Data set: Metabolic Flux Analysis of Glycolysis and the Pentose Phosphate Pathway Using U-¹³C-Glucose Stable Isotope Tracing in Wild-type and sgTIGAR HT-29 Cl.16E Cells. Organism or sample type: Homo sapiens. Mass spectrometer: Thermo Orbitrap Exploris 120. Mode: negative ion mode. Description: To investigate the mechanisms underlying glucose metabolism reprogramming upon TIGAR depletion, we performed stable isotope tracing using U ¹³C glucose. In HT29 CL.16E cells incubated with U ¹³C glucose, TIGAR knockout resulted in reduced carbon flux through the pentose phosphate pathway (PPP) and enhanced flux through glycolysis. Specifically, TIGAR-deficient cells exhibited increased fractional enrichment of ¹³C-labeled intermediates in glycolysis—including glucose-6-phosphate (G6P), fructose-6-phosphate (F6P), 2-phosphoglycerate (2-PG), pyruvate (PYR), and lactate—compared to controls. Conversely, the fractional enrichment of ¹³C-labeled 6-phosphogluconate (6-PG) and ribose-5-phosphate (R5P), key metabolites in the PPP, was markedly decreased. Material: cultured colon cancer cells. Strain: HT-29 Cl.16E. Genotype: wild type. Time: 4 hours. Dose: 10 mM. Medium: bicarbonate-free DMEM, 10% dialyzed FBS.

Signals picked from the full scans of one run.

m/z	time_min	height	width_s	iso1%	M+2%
89.0245	5.91	5.1e5	2	-	-
132.0293	5.91	3.4e5	1	-	-
131.0260	5.91	2.7e5	1	-	-
121.0295	5.91	2.6e5	4	8	-
238.9104	5.91	1.8e5	6	-	-
260.8924	5.92	2.5e5	6	-	-
173.0091	5.92	6.6e5	2	-	-
165.0193	5.92	3.4e5	4	9	-
200.9546	5.92	1.9e5	6	-	-
88.0396	5.92	1.1e6	1	-	-
265.0426	5.93	1.4e6	3	-	-
89.0429	5.93	5.5e5	1	-	-
131.0261	5.93	8.5e5	1	-	-
129.0194	5.94	1.8e6	2	-	-
175.0159	5.94	1.7e6	2	19	-
85.0295	5.94	1.6e6	2	-	-
132.0294	5.94	1.5e6	2	-	-
88.0396	5.94	1.2e6	2	-	-
87.0362	5.94	1.2e6	2	-	-
134.0176	5.94	1.0e6	2	-	-
112.0122	5.94	9.2e5	3	-	-
178.0259	5.94	5.1e5	2	-	-
114.0189	5.94	4.2e5	3	-	-
134.0360	5.94	2.8e5	2	-	-
141.0170	5.94	1.8e6	5	-	-
87.0362	5.94	1.1e6	2	-	-
133.0327	5.94	9.3e5	2	-	-
73.0206	5.94	8.2e5	2	-	-
177.0226	5.94	7.8e5	2	-	-
72.0172	5.94	6.6e5	2	-	-
89.0429	5.94	5.9e5	2	-	-
296.0565	5.94	4.5e5	2	-	-
146.9660	5.94	3.9e5	3	-	-
131.0261	5.95	8.7e5	1	-	-
365.5200	5.95	1.9e5	2	25	-
342.8954	5.95	1.9e5	6	-	-
194.9058	5.97	8.3e5	5	-	-
146.9660	5.97	6.1e5	2	-	-
282.9577	5.97	5.1e5	6	-	-
134.0472	5.97	4.3e5	14	-	-
364.9608	5.97	2.4e5	6	-	-
134.0176	5.97	1.2e6	2	-	-
116.9286	5.97	4.7e5	7	-	-
327.0705	5.97	2.5e5	3	-	-
195.0331	5.98	1.9e5	1	-	-
141.0170	5.98	1.8e6	2	-	-
116.0071	5.98	7.4e5	5	-	-
85.0043	5.98	2.4e5	5	-	-
111.0088	5.99	1.1e6	1	-	-
169.0464	5.99	3.9e5	1	-	-
567.0868	5.99	2.9e5	1	-	-
583.0608	5.99	1.8e5	1	-	-
189.0517	5.99	1.5e6	1	-	-
387.1174	5.99	5.2e5	3	14	-
545.1048	5.99	2.7e5	9	-	-
750.1533	5.99	2.1e5	2	28	-
766.1269	5.99	1.7e5	2	-	-
728.1711	6.00	2.8e5	8	-	-
668.1507	6.00	2.3e5	8	-	-
72.0172	6.00	4.9e5	2	-	-
201.0255	6.01	1.8e6	10	-	-
145.0619	6.01	1.0e6	1	-	-
192.0617	6.01	8.2e5	1	9	17
73.0206	6.01	7.5e5	7	5	-
203.0673	6.01	7.2e5	1	-	-
646.1678	6.01	6.8e5	6	-	-
280.0356	6.01	6.1e5	6	-	-
88.0404	6.01	5.0e5	2	-	-
74.0239	6.01	3.7e5	7	-	-
851.2160	6.01	2.7e5	6	37	-
92.0345	6.01	2.3e5	5	-	-
91.0311	6.01	2.3e5	8	-	-
119.0171	6.01	9.5e5	9	-	-
89.0244	6.01	8.9e5	11	-	-
122.9853	6.01	7.9e5	6	-	-
72.9931	6.01	6.1e5	9	-	-
829.2339	6.01	5.5e5	5	29	-
203.0866	6.01	4.9e5	6	-	-
171.0411	6.01	4.3e5	2	12	15
112.0121	6.01	4.1e5	2	-	-
205.0739	6.01	3.7e5	1	-	-
193.0651	6.01	3.4e5	2	-	-
113.0155	6.01	3.3e5	3	-	-
1012.2994	6.01	3.2e5	4	32	-
201.0710	6.01	3.0e5	6	24	-
814.2642	6.01	2.7e5	6	29	-
73.0407	6.01	2.6e5	1	-	-
974.3437	6.02	7.1e5	4	35	12
185.0567	6.02	5.5e5	1	-	-
548.1909	6.02	3.3e5	4	24	-
425.1460	6.02	3.1e5	4	20	-
74.9998	6.02	2.0e5	6	-	-
153.0306	6.02	1.9e5	2	-	-
146.0653	6.02	1.9e5	2	-	-
791.2780	6.02	1.8e6	4	28	8
111.0088	6.02	1.6e6	8	-	-
408.0117	6.02	1.4e6	3	28	30
72.0172	6.02	6.0e5	5	-	-
195.0331	6.02	5.1e5	8	-	-
196.0365	6.02	5.1e5	3	-	-
